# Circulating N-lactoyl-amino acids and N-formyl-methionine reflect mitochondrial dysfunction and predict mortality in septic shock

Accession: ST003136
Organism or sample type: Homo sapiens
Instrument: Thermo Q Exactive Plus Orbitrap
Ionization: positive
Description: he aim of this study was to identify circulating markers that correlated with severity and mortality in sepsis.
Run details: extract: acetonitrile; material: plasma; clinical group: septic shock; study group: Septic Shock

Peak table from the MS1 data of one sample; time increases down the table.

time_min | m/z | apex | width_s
3.39 | 272.185 | 1.8e5 | 12
3.39 | 159.076 | 1.2e5 | 8
3.39 | 426.321 | 7.7e4 | 11
3.39 | 269.074 | 5.8e4 | 10
3.39 | 316.137 | 5.3e4 | 15
3.39 | 97.076 | 5.3e4 | 23
3.39 | 109.076 | 5.2e4 | 22
3.39 | 243.128 | 4.8e4 | 8
3.39 | 408.179 | 4.7e4 | 10
3.39 | 587.034 | 4.6e4 | 14
3.39 | 177.087 | 4.6e4 | 5
3.41 | 416.110 | 1.0e6 | 11
3.41 | 142.086 | 3.5e5 | 10
3.41 | 180.088 | 3.5e5 | 8
3.41 | 229.082 | 2.6e5 | 9
3.41 | 157.061 | 1.6e5 | 9
3.41 | 220.136 | 1.3e5 | 10
3.41 | 122.096 | 1.2e5 | 15
3.41 | 97.028 | 1.0e5 | 10
3.41 | 211.071 | 1.0e5 | 9
3.41 | 150.076 | 9.3e4 | 10
3.41 | 175.053 | 8.1e4 | 11
3.41 | 292.154 | 7.7e4 | 7
3.41 | 519.173 | 6.5e4 | 14
3.41 | 100.063 | 5.8e4 | 9
3.41 | 174.055 | 5.6e4 | 11
3.41 | 105.090 | 5.4e4 | 22
3.41 | 215.096 | 5.3e4 | 12
3.41 | 202.105 | 4.6e4 | 9
3.43 | 160.133 | 3.4e5 | 9
3.43 | 111.055 | 2.4e5 | 67
3.43 | 133.049 | 2.0e5 | 10
3.43 | 114.128 | 1.9e5 | 10
3.43 | 138.074 | 1.7e5 | 20
3.43 | 122.060 | 1.2e5 | 75
3.43 | 152.057 | 9.7e4 | 10
3.43 | 181.061 | 8.2e4 | 11
3.43 | 203.110 | 6.8e4 | 7
3.43 | 485.366 | 6.7e4 | 7
3.43 | 585.269 | 6.0e4 | 12
3.43 | 258.153 | 5.3e4 | 7
3.43 | 181.086 | 4.5e4 | 7
3.45 | 301.060 | 2.2e5 | 16
3.45 | 233.092 | 9.5e4 | 10
3.45 | 159.051 | 8.1e4 | 9
3.45 | 83.085 | 8.0e4 | 5
3.45 | 272.060 | 7.4e4 | 9
3.45 | 94.065 | 7.4e4 | 17
3.45 | 346.204 | 5.4e4 | 10
3.45 | 280.140 | 5.1e4 | 7
3.45 | 326.124 | 4.5e4 | 7
3.47 | 116.107 | 7.9e5 | 6
3.47 | 125.163 | 3.4e5 | 5
3.47 | 139.050 | 1.3e5 | 11
3.47 | 127.073 | 1.2e5 | 9
3.47 | 158.045 | 5.9e4 | 9
3.47 | 155.081 | 4.8e4 | 17
3.50 | 263.102 | 5.2e5 | 17
3.50 | 271.092 | 4.9e5 | 10
3.50 | 259.092 | 4.3e5 | 9
3.50 | 257.149 | 3.6e5 | 11
3.50 | 282.156 | 2.4e5 | 10
3.50 | 223.071 | 1.2e5 | 9
3.50 | 120.011 | 9.3e4 | 28
3.50 | 186.087 | 9.0e4 | 5
3.50 | 169.061 | 7.1e4 | 10
3.50 | 224.083 | 6.8e4 | 11
3.50 | 193.061 | 5.6e4 | 9
3.50 | 150.055 | 5.0e4 | 16
3.52 | 665.245 | 4.4e5 | 9
3.52 | 79.228 | 1.1e5 | 11
3.52 | 404.300 | 1.0e5 | 11
3.52 | 188.092 | 7.1e4 | 17
3.52 | 317.149 | 5.2e4 | 16
3.54 | 102.128 | 4.2e5 | 6
3.54 | 377.145 | 1.8e5 | 9
3.56 | 163.042 | 6.9e5 | 10
3.56 | 298.114 | 6.3e5 | 9
3.56 | 150.112 | 3.9e5 | 6
3.56 | 154.072 | 1.6e5 | 10
3.56 | 292.209 | 1.5e5 | 5
3.56 | 133.032 | 1.4e5 | 10
3.56 | 402.285 | 1.3e5 | 12
3.56 | 279.097 | 1.3e5 | 15
3.56 | 603.292 | 1.3e5 | 5
3.56 | 88.063 | 7.2e4 | 26
3.56 | 110.071 | 7.1e4 | 21
3.56 | 341.044 | 7.0e4 | 21
3.56 | 498.342 | 6.6e4 | 10
3.56 | 130.159 | 6.3e4 | 72
3.56 | 99.044 | 5.7e4 | 23
3.56 | 240.058 | 4.9e4 | 5
3.56 | 112.112 | 4.9e4 | 17
3.56 | 214.089 | 4.4e4 | 21
3.58 | 112.051 | 2.2e5 | 10
3.58 | 609.363 | 1.4e5 | 16
3.58 | 159.063 | 1.3e5 | 10
3.58 | 158.118 | 1.2e5 | 11
3.58 | 339.047 | 1.2e5 | 21
3.58 | 289.041 | 1.2e5 | 25
3.58 | 295.122 | 9.3e4 | 5
3.58 | 433.331 | 6.3e4 | 11
3.58 | 244.093 | 5.1e4 | 5
3.60 | 83.049 | 1.1e6 | 11
3.60 | 281.140 | 6.9e5 | 7
3.60 | 263.129 | 2.3e5 | 9
3.60 | 280.144 | 1.2e5 | 9
3.60 | 245.119 | 9.9e4 | 7
3.60 | 474.321 | 8.7e4 | 6
3.60 | 145.067 | 8.5e4 | 10
3.60 | 298.167 | 7.9e4 | 5
3.60 | 182.067 | 7.3e4 | 7
3.62 | 705.840 | 2.1e5 | 10
3.62 | 192.069 | 1.5e5 | 18
3.62 | 79.006 | 1.2e5 | 18
3.62 | 73.065 | 1.1e5 | 11
3.62 | 582.244 | 8.3e4 | 10
3.62 | 234.040 | 7.5e4 | 20
3.62 | 259.103 | 6.7e4 | 7
3.62 | 111.092 | 6.4e4 | 13
3.62 | 227.175 | 6.2e4 | 7
3.62 | 587.371 | 6.1e4 | 14
3.62 | 96.081 | 5.4e4 | 16
3.62 | 88.112 | 5.2e4 | 20
3.62 | 150.058 | 5.0e4 | 17
3.62 | 197.128 | 4.4e4 | 9
3.64 | 430.126 | 3.0e5 | 7
3.64 | 141.066 | 1.5e5 | 29
3.64 | 628.405 | 1.0e5 | 9
3.64 | 129.054 | 8.3e4 | 25
3.64 | 876.069 | 8.3e4 | 12
3.64 | 447.050 | 7.8e4 | 14
3.64 | 509.334 | 7.6e4 | 7
3.64 | 184.097 | 6.1e4 | 6
3.64 | 119.126 | 6.0e4 | 11
3.64 | 230.140 | 5.9e4 | 41
3.64 | 310.549 | 5.4e4 | 10
3.64 | 174.087 | 4.9e4 | 7
3.64 | 819.071 | 4.5e4 | 10
3.64 | 559.362 | 4.5e4 | 9
3.66 | 135.068 | 1.1e6 | 5
3.66 | 332.243 | 9.5e5 | 9
3.66 | 499.056 | 8.9e5 | 10
3.66 | 109.065 | 8.9e5 | 4
3.66 | 449.337 | 8.6e5 | 6
3.66 | 169.099 | 7.5e5 | 5
3.66 | 151.088 | 7.1e5 | 5
3.66 | 160.043 | 5.7e5 | 26
3.66 | 245.149 | 4.9e5 | 6
3.66 | 182.081 | 4.7e5 | 6
3.66 | 107.049 | 3.8e5 | 6
3.66 | 552.059 | 3.4e5 | 13
3.66 | 503.050 | 3.3e5 | 10
3.66 | 454.292 | 3.2e5 | 6
3.66 | 134.060 | 2.4e5 | 6
3.66 | 495.062 | 2.2e5 | 11
3.66 | 630.420 | 2.2e5 | 9
3.66 | 121.065 | 2.1e5 | 5
3.66 | 164.070 | 2.1e5 | 6
3.66 | 165.078 | 2.0e5 | 5
3.66 | 605.061 | 1.9e5 | 10
3.66 | 658.066 | 1.9e5 | 10
3.66 | 383.330 | 1.6e5 | 10
3.66 | 551.061 | 1.5e5 | 21
3.66 | 119.049 | 1.5e5 | 5
3.66 | 180.065 | 1.4e5 | 5
3.66 | 94.041 | 1.4e5 | 5
3.66 | 660.063 | 1.4e5 | 12
3.66 | 79.450 | 1.3e5 | 20
3.66 | 312.161 | 1.2e5 | 5
3.66 | 467.347 | 1.2e5 | 6
3.66 | 132.081 | 1.1e5 | 6
3.66 | 505.048 | 1.1e5 | 10
3.66 | 874.074 | 1.0e5 | 10
3.66 | 603.064 | 9.8e4 | 9
3.66 | 662.060 | 9.7e4 | 13
3.66 | 195.076 | 9.6e4 | 20
3.66 | 81.070 | 8.8e4 | 14
3.66 | 301.139 | 8.6e4 | 10
3.66 | 872.075 | 8.5e4 | 9
3.66 | 78.784 | 7.5e4 | 14
3.66 | 106.065 | 7.1e4 | 7
3.66 | 194.070 | 7.0e4 | 7
3.66 | 137.060 | 7.0e4 | 5
3.66 | 264.196 | 6.3e4 | 11
3.66 | 207.113 | 5.5e4 | 6
3.66 | 118.068 | 4.8e4 | 20
3.66 | 95.060 | 4.6e4 | 24
3.66 | 870.077 | 4.4e4 | 9
3.68 | 448.050 | 9.6e5 | 15
3.68 | 179.040 | 7.9e5 | 22
3.68 | 518.112 | 7.2e5 | 5
3.68 | 501.053 | 6.6e5 | 11
3.68 | 497.059 | 6.0e5 | 12
3.68 | 478.197 | 5.6e5 | 8
3.68 | 88.076 | 5.5e5 | 43
3.68 | 442.059 | 5.0e5 | 15
3.68 | 707.075 | 3.9e5 | 25
3.68 | 554.056 | 3.4e5 | 12
3.68 | 100.050 | 2.5e5 | 8
